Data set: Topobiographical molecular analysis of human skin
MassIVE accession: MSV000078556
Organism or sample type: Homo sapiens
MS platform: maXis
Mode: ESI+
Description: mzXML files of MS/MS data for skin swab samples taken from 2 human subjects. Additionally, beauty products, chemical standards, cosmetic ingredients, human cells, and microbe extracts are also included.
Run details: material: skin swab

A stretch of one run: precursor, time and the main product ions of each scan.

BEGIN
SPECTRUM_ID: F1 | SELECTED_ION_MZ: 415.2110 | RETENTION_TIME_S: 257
M/Z	Intensity
97.1003	1250
99.0416	1607
107.0916	1547
124.9291	1844
125.0966	3570
135.0829	1369
171.1030	1369
172.1100	3927
180.1047	1428
181.0505	1785
189.1097	2619
192.1462	1309
202.0487	1488
211.0979	1309
212.1101	1488
227.1245	9999
228.1277	1309
229.1383	1428
231.0162	1369
261.1070	3748
263.2671	1428
264.1065	1785
289.1790	1428
295.1942	1369
298.6853	1250
311.1831	1250
339.1075	1250
377.2363	1428
380.2388	1369
381.2203	1428
394.2683	1547
397.2176	2856
398.2344	1369
399.1097	1963
406.2005	1607
413.2729	1844
END

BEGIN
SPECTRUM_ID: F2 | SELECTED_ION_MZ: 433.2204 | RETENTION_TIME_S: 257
M/Z	Intensity
97.1005	256
107.0849	370
108.0867	247
111.0804	247
125.0946	588
134.0681	237
135.0779	237
153.0913	209
163.0268	218
169.0857	218
171.0991	436
189.1091	1177
226.9618	209
227.1265	6689
228.1299	1224
245.1364	5605
246.1404	1081
251.1230	228
257.1130	247
263.0961	247
310.0233	237
360.1878	256
378.2719	247
397.2193	3103
397.4883	228
398.2238	598
399.2192	304
415.1060	218
415.2303	9999
416.2349	2685
417.2336	655
418.2739	209
431.2271	332
END

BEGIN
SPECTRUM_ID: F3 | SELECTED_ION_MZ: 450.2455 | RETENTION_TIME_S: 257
M/Z	Intensity
97.0984	424
101.0961	347
105.0644	282
107.0856	347
125.0959	257
153.0874	282
171.1035	526
185.1153	257
189.1090	308
190.1150	334
209.0490	282
218.9810	282
227.1262	7187
228.1285	1040
245.1370	4506
246.1406	424
247.0939	282
247.1346	526
263.1459	308
291.1602	270
297.9744	398
310.1739	295
333.1515	270
347.1803	308
348.1144	295
375.2426	347
397.2210	3530
398.2249	539
399.2343	680
409.0504	270
411.0594	308
415.2296	9999
416.2339	2849
417.2349	886
447.2350	270
448.2616	270
END

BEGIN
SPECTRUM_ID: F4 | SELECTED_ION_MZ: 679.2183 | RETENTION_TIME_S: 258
M/Z	Intensity
103.0505	447
117.0659	492
164.0743	806
175.0814	514
183.0867	470
184.0753	470
187.0979	559
202.0628	559
210.0823	649
211.1037	470
266.1459	470
283.0451	514
297.1678	492
310.1844	514
337.1056	5883
338.1136	1410
344.1714	559
357.1305	604
362.1526	492
363.0915	537
365.1350	9999
366.1397	2058
367.1320	872
368.8766	559
385.1901	514
444.2870	470
456.2767	492
471.1870	806
507.2862	470
539.2315	470
554.3171	470
569.8622	514
600.3644	559
642.1937	470
646.2407	537
661.3694	514
END

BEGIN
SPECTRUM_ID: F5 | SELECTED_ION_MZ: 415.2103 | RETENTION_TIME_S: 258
M/Z	Intensity
97.0984	1388
101.0581	1278
116.0514	2000
125.0914	1833
126.1007	1278
145.1036	1223
146.0631	1555
149.0918	1333
152.1148	1611
159.1225	1223
163.0470	1500
171.0980	2500
172.1122	4389
173.1165	1278
177.1326	1333
189.1093	3667
194.9731	1278
209.1553	1223
227.1260	9999
228.1333	1778
240.0690	1278
246.1759	1333
253.1402	1666
261.1108	2611
262.1166	1444
266.2172	1333
347.1098	1388
352.1060	1444
361.2379	1778
373.2424	1388
397.2197	6165
398.2338	2111
399.2237	1666
413.2010	1333
413.2608	2223
413.3752	2055
END

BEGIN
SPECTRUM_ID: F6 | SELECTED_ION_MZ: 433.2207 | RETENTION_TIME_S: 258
M/Z	Intensity
97.0984	568
107.0833	1008
111.1139	568
131.0807	568
133.1006	749
139.0491	543
141.1104	801
171.0986	1911
172.1030	543
187.0108	594
197.0440	594
199.0529	723
203.1183	568
206.1101	672
207.1017	594
213.1160	1137
225.1432	1033
227.1253	9999
228.1295	1473
234.1300	594
237.0045	568
241.1396	749
245.1379	5580
246.1471	646
307.1001	620
313.1818	594
370.0994	568
397.2241	2507
398.2252	1163
401.2468	1163
413.3803	568
415.2309	8578
416.2346	3618
417.2404	594
422.1537	568
431.2504	646
END

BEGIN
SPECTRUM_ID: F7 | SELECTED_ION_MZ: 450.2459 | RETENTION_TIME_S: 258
M/Z	Intensity
105.0338	821
121.0639	750
125.0958	1000
126.1029	964
153.0912	750
159.9646	785
171.1029	679
175.0235	821
190.1204	1000
193.0484	857
195.1230	750
205.1037	821
207.1332	785
215.0242	714
227.1015	1036
227.1265	5927
233.1241	750
241.1484	928
242.1488	857
245.0635	785
245.1349	5605
246.1404	821
291.1302	785
313.2170	714
342.2339	785
365.1363	1142
381.2124	750
397.2197	2071
398.2774	785
413.1217	785
415.2291	9999
416.2304	1285
416.3081	857
417.2294	1322
447.1842	714
448.2259	785
END

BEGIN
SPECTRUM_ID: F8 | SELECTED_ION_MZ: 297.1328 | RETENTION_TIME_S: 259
M/Z	Intensity
103.0727	544
107.0474	9999
107.0833	962
108.0528	1611
109.0986	565
123.0077	481
128.0753	544
131.0694	460
131.1087	523
133.0632	1904
135.0814	481
143.0798	460
144.0971	565
149.1258	502
163.0761	460
164.1482	481
165.0945	460
179.1116	460
179.1454	460
195.0564	523
195.0980	523
201.1819	649
202.1136	586
203.9692	481
210.1485	460
219.2112	502
239.2367	879
241.1534	1861
248.9806	481
257.2455	5834
258.2491	941
275.2566	1820
277.2251	649
281.0487	1025
282.0491	481
295.1478	627
END

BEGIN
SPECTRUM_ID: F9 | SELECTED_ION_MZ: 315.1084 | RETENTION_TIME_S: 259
M/Z	Intensity
105.0320	3586
106.0355	571
107.0467	2063
108.0547	666
109.0986	666
112.0337	730
123.0805	698
143.0584	793
149.0576	9999
150.0618	2634
161.0174	762
162.1319	730
163.0724	666
172.9936	793
173.0982	635
179.0018	603
181.1227	666
190.1150	857
202.0854	635
209.1127	571
221.1477	793
229.0531	762
249.9806	635
253.1402	635
263.2025	635
272.2687	635
279.1816	635
282.8042	635
299.0942	762
313.2783	698
END

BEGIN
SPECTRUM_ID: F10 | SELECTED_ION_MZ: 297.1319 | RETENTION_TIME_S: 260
M/Z	Intensity
95.0841	244
107.0481	9999
108.0512	1709
113.0715	216
121.0596	244
123.0805	272
131.1058	216
133.0621	385
133.0974	366
139.1077	235
141.0679	235
145.1180	216
147.0789	216
149.0214	244
153.0874	216
177.1247	282
179.1002	319
193.0982	216
195.1822	253
199.1679	216
201.0945	244
201.1723	253
215.1817	216
218.9515	282
235.1276	413
239.2330	1221
241.1560	920
255.2330	216
257.2444	2037
258.2480	338
265.1737	235
267.0906	235
275.2550	1230
277.1754	554
295.1519	244
295.2197	329
END

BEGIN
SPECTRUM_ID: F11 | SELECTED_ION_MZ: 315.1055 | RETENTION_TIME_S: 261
M/Z	Intensity
91.0537	458
105.0314	2815
105.0671	870
106.0346	892
107.0473	4028
120.0924	526
121.0268	481
129.0514	526
133.0648	938
134.0701	435
137.0914	595
148.8540	481
149.0587	9999
150.0621	435
165.1584	526
173.1303	412
181.0799	481
184.0510	435
185.1152	595
191.1361	526
209.0907	481
237.0719	503
242.1900	526
251.1797	435
254.9116	435
265.0799	503
283.1889	572
291.1500	526
295.2215	458
295.8811	481
313.2628	458
END

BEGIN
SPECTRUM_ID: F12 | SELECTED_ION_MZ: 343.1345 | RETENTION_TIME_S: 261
M/Z	Intensity
91.0537	870
105.0327	5541
105.0582	906
106.0348	2174
107.0854	724
122.0306	870
123.0738	797
157.1233	797
163.0735	9999
163.1207	761
164.0776	3044
170.9703	870
175.1103	724
183.1362	797
187.1060	1014
187.1414	724
203.1391	833
215.0126	1377
217.0142	906
225.0746	870
225.2178	724
229.0742	797
229.1434	942
248.0605	870
248.0856	761
249.1451	724
255.1656	797
265.1252	870
265.1752	1123
267.1588	870
268.0077	761
281.2017	797
293.2045	1449
311.2218	870
323.1181	761
324.2018	833
END

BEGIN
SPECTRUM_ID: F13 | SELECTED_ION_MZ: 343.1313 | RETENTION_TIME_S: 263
M/Z	Intensity
100.8803	497
105.0317	3498
105.0522	393
105.0685	518
106.0368	435
141.0915	435
150.9670	414
163.0741	9999
164.0758	1966
167.1050	456
173.1270	497
175.1130	414
183.0625	393
187.0971	476
194.9398	435
209.1554	393
224.0290	435
229.0472	704
243.1775	435
245.0979	435
249.1546	414
249.1797	435
272.0622	497
275.1964	497
275.2260	393
279.1983	538
280.9818	393
293.1993	456
295.2284	393
301.1506	393
307.1878	476
311.2217	766
319.1705	518
327.3167	456
341.0360	435
341.1866	393
END

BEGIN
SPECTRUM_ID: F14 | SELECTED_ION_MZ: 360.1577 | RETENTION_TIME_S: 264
M/Z	Intensity
105.0316	3120
105.0726	274
106.0342	262
115.0057	298
116.0525	464
117.0573	250
135.0414	274
136.0877	250
137.0984	226
141.0986	250
163.0040	226
163.0395	286
163.0741	9999
164.0773	1500
165.0805	440
192.0664	262
193.0292	298
205.0896	298
225.1076	250
229.1526	226
257.2278	238
282.2430	333
295.0406	274
319.0711	357
325.2360	512
343.2794	286
END

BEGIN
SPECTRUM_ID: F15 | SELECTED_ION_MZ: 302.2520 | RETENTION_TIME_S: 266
M/Z	Intensity
95.0677	573
95.0813	521
107.0702	703
113.0585	1094
119.0699	677
121.0662	625
125.0981	625
137.0605	599
163.0496	521
183.0302	521
183.1709	1537
187.9692	677
200.1934	521
204.1084	599
205.0981	625
231.2127	521
236.2330	2447
239.1304	573
243.1563	599
249.2165	547
251.0821	833
261.1072	1042
262.0555	599
265.1827	547
265.2328	573
266.2463	9999
267.1881	547
267.2500	2447
268.0012	729
268.2588	573
277.0993	703
284.1667	547
284.2558	2344
285.1025	599
285.1898	625
285.2747	1693
END

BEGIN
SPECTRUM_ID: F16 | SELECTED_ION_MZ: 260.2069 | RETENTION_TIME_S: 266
M/Z	Intensity
99.0436	2359
99.0792	2135
106.0836	9999
107.0874	2697
109.0634	2135
111.0762	3034
113.0588	2697
115.0760	2247
162.0914	2810
185.1261	2472
188.0646	2359
199.1687	9550
200.1716	2697
214.0371	2135
216.0517	2697
217.0347	2247
225.1463	2472
232.9937	2359
235.1137	2135
238.0954	2247
242.2078	4382
245.0636	2135
258.1373	2697
258.2533	3820
END

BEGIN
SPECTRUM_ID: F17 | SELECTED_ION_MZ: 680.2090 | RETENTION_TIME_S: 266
M/Z	Intensity
103.0566	270
117.0702	239
133.0640	290
137.0914	249
153.0923	280
206.1387	228
209.0807	239
224.1153	239
249.1075	259
288.1656	239
290.0723	228
303.1550	270
321.1733	259
326.1953	270
331.1948	239
335.1285	249
337.1026	5922
338.1049	1452
339.1041	436
344.1714	249
359.1848	228
365.1336	9999
366.1376	2241
367.1369	830
368.1425	301
373.2210	228
395.2045	228
403.2047	228
413.2390	280
451.6932	228
487.1205	249
491.7080	249
503.8128	332
512.2780	280
553.5870	228
650.2194	249
END

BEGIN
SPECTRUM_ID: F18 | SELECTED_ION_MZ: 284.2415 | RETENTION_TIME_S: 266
M/Z	Intensity
111.0762	3703
121.1034	2469
123.0805	2715
126.0873	2593
131.1035	2469
171.1368	2715
181.1575	2593
196.0907	2593
212.0782	2346
215.1293	2715
215.2022	2715
226.9607	3210
240.1952	2221
241.1608	2469
243.2278	2839
247.1691	2346
248.2328	2715
249.1117	2715
249.1860	2715
250.1504	2593
251.1577	2346
265.1419	2221
265.2515	4196
266.2467	7778
267.0484	2839
267.0809	2715
267.1471	1975
268.1346	2346
273.1093	3332
277.1589	2593
282.0893	2839
282.2016	9999
END

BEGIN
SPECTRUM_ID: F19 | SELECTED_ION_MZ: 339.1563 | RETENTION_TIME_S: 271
M/Z	Intensity
87.1040	366
109.1049	336
115.0547	305
121.1012	305
130.0585	321
145.1204	397
149.0627	397
161.0957	336
163.0750	641
165.1227	305
197.0133	290
221.1547	321
242.9889	382
253.0170	305
257.2372	275
283.0451	290
297.0691	366
301.2230	305
303.2311	366
303.3060	428
305.1696	305
306.1671	290
318.8722	336
319.2309	305
321.2268	305
321.3199	244
324.3380	305
328.7102	382
337.1025	9999
337.1881	260
337.2295	397
END

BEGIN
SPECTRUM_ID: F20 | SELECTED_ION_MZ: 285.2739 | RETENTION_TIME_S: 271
M/Z	Intensity
101.0591	543
113.0579	358
117.0907	397
123.1114	265
137.0938	265
137.1287	265
139.0022	278
140.1132	292
147.1151	265
151.1082	292
164.1482	556
183.1701	517
191.1425	318
193.0126	292
193.0457	292
194.0304	305
209.1180	292
209.1928	292
215.0331	331
216.0225	278
219.2017	358
224.1042	318
229.1736	265
229.2127	265
236.0872	265
240.1949	318
240.2308	9999
241.2351	808
247.1096	305
256.1447	318
258.0958	358
259.1221	278
261.2408	411
269.2721	331
274.1255	344
283.0986	292
END

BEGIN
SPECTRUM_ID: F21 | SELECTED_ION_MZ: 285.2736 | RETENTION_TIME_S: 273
M/Z	Intensity
95.0813	360
103.0779	412
109.0897	412
121.0990	412
122.1053	326
125.0966	480
137.1270	394
139.1129	412
145.1227	583
149.1344	394
151.0720	377
156.1305	446
159.1384	377
163.1486	978
164.0539	429
170.1135	377
170.1498	377
179.1428	360
191.1736	412
195.1769	429
200.9733	412
209.1870	343
210.0967	394
212.0695	412
219.1958	343
228.9448	497
240.2305	9999
241.1515	360
241.2335	1870
241.2750	377
247.2595	343
251.1923	343
261.2354	343
265.2029	343
275.2523	343
283.1621	669
END

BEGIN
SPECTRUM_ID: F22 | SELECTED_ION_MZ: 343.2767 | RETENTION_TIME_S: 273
M/Z	Intensity
105.0326	686
163.0730	1759
240.2306	9999
241.2327	1767
END

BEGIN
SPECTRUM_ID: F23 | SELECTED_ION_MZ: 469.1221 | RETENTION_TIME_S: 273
M/Z	Intensity
111.0804	4762
114.0928	4762
130.0766	5951
130.9998	5951
134.0957	5475
137.0984	5000
163.0699	9999
163.9674	5000
166.9878	5237
173.0904	5000
174.0097	5475
174.0963	5000
178.9885	5475
179.0310	5000
206.1272	5237
208.0757	6189
233.0755	5475
239.1211	4762
246.1354	5237
261.1840	5951
273.1256	4762
295.1497	6189
309.1068	5000
324.1518	5237
335.2122	5000
353.1327	5000
365.1269	5951
385.1861	5713
393.2701	6669
403.1692	6427
404.1701	5237
405.1683	9761
407.0222	5951
438.2479	5000
443.1394	5237
466.2486	6427
END

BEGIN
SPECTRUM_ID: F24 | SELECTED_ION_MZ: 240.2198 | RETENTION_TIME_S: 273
M/Z	Intensity
91.0526	1831
96.0921	1754
105.0327	3817
106.0407	2518
109.1004	1679
113.0165	1450
116.9994	1526
121.0622	1754
124.1171	1754
125.1314	1602
127.1119	1679
133.0823	1831
133.0984	4655
138.9858	1831
145.0679	1374
147.0785	3968
159.0785	1297
163.0724	9999
164.0765	2671
165.0818	1450
173.0904	3281
175.1103	1754
175.8636	1450
183.1787	1679
196.1074	1450
201.1791	1984
208.1244	2061
217.0786	1526
219.0957	2366
221.1103	1602
231.1159	1602
237.1055	1450
END

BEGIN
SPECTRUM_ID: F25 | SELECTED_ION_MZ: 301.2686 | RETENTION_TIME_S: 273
M/Z	Intensity
107.0504	416
113.0577	1444
121.0990	416
123.0452	438
124.1193	481
131.0511	547
132.0225	460
136.1201	416
163.0826	438
175.0104	416
184.1319	460
189.9122	569
207.1389	416
217.1548	460
223.1965	503
229.1615	416
234.1422	569
240.2310	9999
241.1978	416
241.2337	3042
247.1345	503
247.2377	481
248.0449	438
251.1717	372
258.2436	919
261.1019	503
285.1495	547
285.2816	503
END

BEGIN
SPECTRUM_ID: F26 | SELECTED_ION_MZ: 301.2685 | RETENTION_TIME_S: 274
M/Z	Intensity
97.1004	982
102.0459	691
103.0747	763
113.0573	1055
113.0948	691
119.1119	800
129.9678	800
156.1852	873
177.1473	836
180.0541	909
221.0491	545
226.0780	763
228.1064	836
229.1887	691
230.1528	763
239.2196	945
240.2302	9999
241.2372	1782
242.2316	654
245.1414	727
254.2471	618
258.2515	582
261.1090	763
265.1738	691
273.1783	909
274.1091	800
276.1603	727
283.1890	836
285.2792	2218
291.1467	873
299.0944	691
299.1789	1382
299.2285	691
END

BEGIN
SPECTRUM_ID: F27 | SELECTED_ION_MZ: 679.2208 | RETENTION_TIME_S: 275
M/Z	Intensity
110.0643	403
116.9626	421
123.0452	403
125.0580	474
129.0604	333
137.0588	474
139.0749	368
143.0703	368
143.1107	351
149.0592	386
171.0639	386
178.1675	351
261.1068	386
279.1451	386
288.2851	351
309.2081	351
317.1774	491
317.2128	351
318.8792	368
337.1015	4228
338.1063	1140
339.1076	895
345.1716	438
365.1340	9999
365.2250	561
365.2745	368
366.1384	2158
367.1333	649
367.2341	368
407.0583	386
502.2075	438
643.3680	421
647.3632	386
661.4410	386
676.3959	403
677.3871	737
END

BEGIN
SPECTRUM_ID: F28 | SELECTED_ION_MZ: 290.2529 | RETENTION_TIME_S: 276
M/Z	Intensity
106.0847	444
109.1028	410
119.0880	358
123.0782	392
124.1105	358
140.1108	392
141.0891	410
150.0985	358
173.9861	375
181.1227	461
191.0537	375
213.8917	375
214.1156	478
215.0184	461
215.1409	375
217.0904	341
224.2334	410
225.1283	392
225.2148	341
229.1103	461
237.2279	375
240.1216	444
249.0541	512
249.0984	358
253.1750	631
254.2437	1501
255.1497	375
255.2537	699
268.2095	461
269.0567	478
269.1448	392
270.2059	341
272.2571	2763
273.2611	734
287.9242	392
288.2871	9999
END

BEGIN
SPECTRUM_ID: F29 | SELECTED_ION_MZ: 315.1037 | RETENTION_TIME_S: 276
M/Z	Intensity
105.0320	2051
135.1152	366
139.1100	348
145.1012	366
147.1175	384
148.1272	348
149.0587	9999
150.0600	1538
150.1765	494
150.9742	366
151.0573	403
152.1001	384
153.0972	513
167.1163	476
168.1098	458
179.0018	366
194.9564	476
195.1064	384
197.0021	348
212.0811	384
220.1004	384
228.1003	476
229.0682	348
265.0669	348
276.7188	384
279.2314	403
291.1364	403
295.0370	384
296.1240	348
296.2253	403
END

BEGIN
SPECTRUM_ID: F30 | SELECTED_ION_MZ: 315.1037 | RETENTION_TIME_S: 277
M/Z	Intensity
100.0752	675
105.0319	2851
116.0527	705
123.0408	736
139.1124	644
141.1269	644
147.1199	828
149.0580	9999
150.0615	2700
151.0659	491
166.1001	675
179.1029	675
212.9796	859
257.1423	613
259.1669	613
271.1152	583
277.2130	1196
280.0360	613
295.1942	583
303.9309	613
313.2523	613
END

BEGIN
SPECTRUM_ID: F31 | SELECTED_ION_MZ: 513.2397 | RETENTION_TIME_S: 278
M/Z	Intensity
111.0427	1398
115.0175	1191
125.1025	1191
143.0156	9999
143.1068	1347
144.0136	1140
161.0239	2589
163.0775	1243
165.1329	1295
173.1165	1398
179.0337	1191
181.1254	1088
181.1548	1191
203.1353	1347
225.8717	1451
233.0695	1140
235.1429	1347
244.0220	1606
247.1416	1347
249.1044	1243
262.1939	1088
275.1699	1140
292.1924	1140
315.2013	1140
329.2080	6733
353.2598	1295
369.2165	1347
373.1810	1295
391.3405	1347
397.1712	1243
399.0873	1191
404.2593	1191
445.2555	1451
466.1525	1191
479.3344	1813
493.3067	1347
END

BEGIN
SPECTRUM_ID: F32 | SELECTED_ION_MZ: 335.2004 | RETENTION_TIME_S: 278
M/Z	Intensity
105.0311	3715
106.0354	5858
107.0833	3859
133.0869	3000
136.1224	2716
147.1175	3429
149.0573	8999
150.0630	9999
155.1087	3715
161.0250	2716
162.0610	3429
178.9911	3286
226.2095	2716
234.9979	3000
260.0831	2857
273.1454	3715
279.1318	3286
289.1688	3143
296.1959	2716
298.2696	2857
299.0805	2857
308.0590	3000
315.2082	3000
319.0692	3572
319.2273	2716
319.2877	3143
330.9017	2857
333.1769	2143
END

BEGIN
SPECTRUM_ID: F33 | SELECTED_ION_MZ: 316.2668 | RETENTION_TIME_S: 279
M/Z	Intensity
99.0417	696
105.0326	1555
111.0783	341
126.0963	370
128.0619	311
135.1223	385
144.0590	296
145.0606	296
149.0586	9999
150.0588	829
151.0623	281
177.1659	385
191.0120	385
191.1582	281
202.1053	341
214.2059	281
217.0993	355
224.0588	296
226.0572	311
229.9931	341
247.1335	341
251.1925	341
261.1039	296
261.1778	296
263.1898	355
279.1932	430
279.2449	296
280.2599	2296
281.1819	281
281.2679	563
285.0826	296
295.1055	341
296.0900	326
298.2789	474
299.2785	548
300.2853	296
END

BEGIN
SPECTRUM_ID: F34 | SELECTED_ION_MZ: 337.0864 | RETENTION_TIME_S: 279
M/Z	Intensity
122.1032	1394
135.0737	1697
153.0825	1575
165.1662	1273
170.0722	1273
203.1779	1333
211.1731	1333
215.0681	1455
226.2097	1575
233.1456	1212
244.0967	1333
275.1767	1273
277.9308	1455
298.6785	1818
299.2836	1273
303.3025	848
319.1600	1273
321.1842	1575
321.3211	1273
322.2790	1151
322.3076	1151
335.1850	4969
335.2188	9999
END

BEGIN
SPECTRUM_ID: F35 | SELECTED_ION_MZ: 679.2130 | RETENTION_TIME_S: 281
M/Z	Intensity
121.0881	500
127.0694	438
146.0656	458
149.0603	417
150.0694	500
157.0885	625
163.1233	417
165.0849	479
174.0911	500
187.0708	542
211.1066	500
214.1303	500
253.0930	438
261.1079	521
298.2114	500
298.2698	438
317.1776	562
325.8616	438
335.1432	458
337.1037	6166
338.1074	1417
338.1937	458
364.4037	479
365.1321	9999
366.1354	3874
367.1406	875
433.2927	583
443.2076	458
445.9315	521
463.2940	500
471.2576	438
489.1017	479
511.0010	479
572.0098	458
573.6800	438
657.3672	438
END

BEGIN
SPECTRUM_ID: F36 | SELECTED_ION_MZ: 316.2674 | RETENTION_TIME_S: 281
M/Z	Intensity
105.0321	979
106.0645	237
123.1147	299
149.0582	3530
150.0605	520
197.1875	762
214.2146	299
238.2487	289
250.2510	1376
251.2522	587
252.2584	222
260.2345	206
262.2514	484
263.2339	453
268.2655	304
278.2506	289
280.2621	9999
281.2655	1638
298.2705	1056
299.2701	227
END

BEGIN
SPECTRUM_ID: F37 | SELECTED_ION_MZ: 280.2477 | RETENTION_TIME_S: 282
M/Z	Intensity
95.0832	3434
97.0631	3583
97.1003	4480
105.0582	3283
107.0771	4480
109.0965	3882
111.0636	2986
129.0898	3434
135.1158	2687
149.0217	3135
155.1037	2836
164.1023	3733
183.1000	2986
193.1782	3283
205.1151	2836
217.0815	2836
219.0957	2986
221.0363	3135
225.1506	2687
235.9802	3434
236.9555	2986
244.1431	3135
248.2382	3882
250.2521	9999
262.2484	2388
264.2614	3283
278.2478	5074
END

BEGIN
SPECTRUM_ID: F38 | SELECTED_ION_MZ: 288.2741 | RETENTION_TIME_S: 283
M/Z	Intensity
106.0846	5997
227.1990	9999
228.2019	1792
270.2783	948
END

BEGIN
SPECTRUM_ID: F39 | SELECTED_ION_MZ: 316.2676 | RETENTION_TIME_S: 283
M/Z	Intensity
105.0310	1158
106.0656	224
107.0758	251
109.1006	206
112.0800	251
120.0788	233
145.0653	215
149.0583	3051
150.0621	727
155.0567	206
157.1208	215
173.1244	215
183.0947	215
185.9873	206
191.0125	314
197.1882	682
214.2150	529
248.2380	440
250.2133	224
250.2516	1391
251.2540	557
252.2845	242
260.2316	215
262.2533	395
263.2347	314
280.2617	9999
281.2656	2307
298.2708	1544
299.2729	440
END

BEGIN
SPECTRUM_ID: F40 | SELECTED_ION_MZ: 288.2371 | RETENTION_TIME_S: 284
M/Z	Intensity
95.0891	689
106.0845	4986
113.0588	855
114.0610	831
119.0880	546
123.0783	451
133.1007	594
179.0630	546
191.1053	522
210.1227	570
217.0436	475
218.8546	451
227.1990	9999
228.2013	1757
229.2044	736
245.1601	451
248.2266	594
253.1467	522
253.1772	712
261.1199	712
268.2646	380
269.1710	499
270.2810	451
285.2873	475
286.3023	451
END
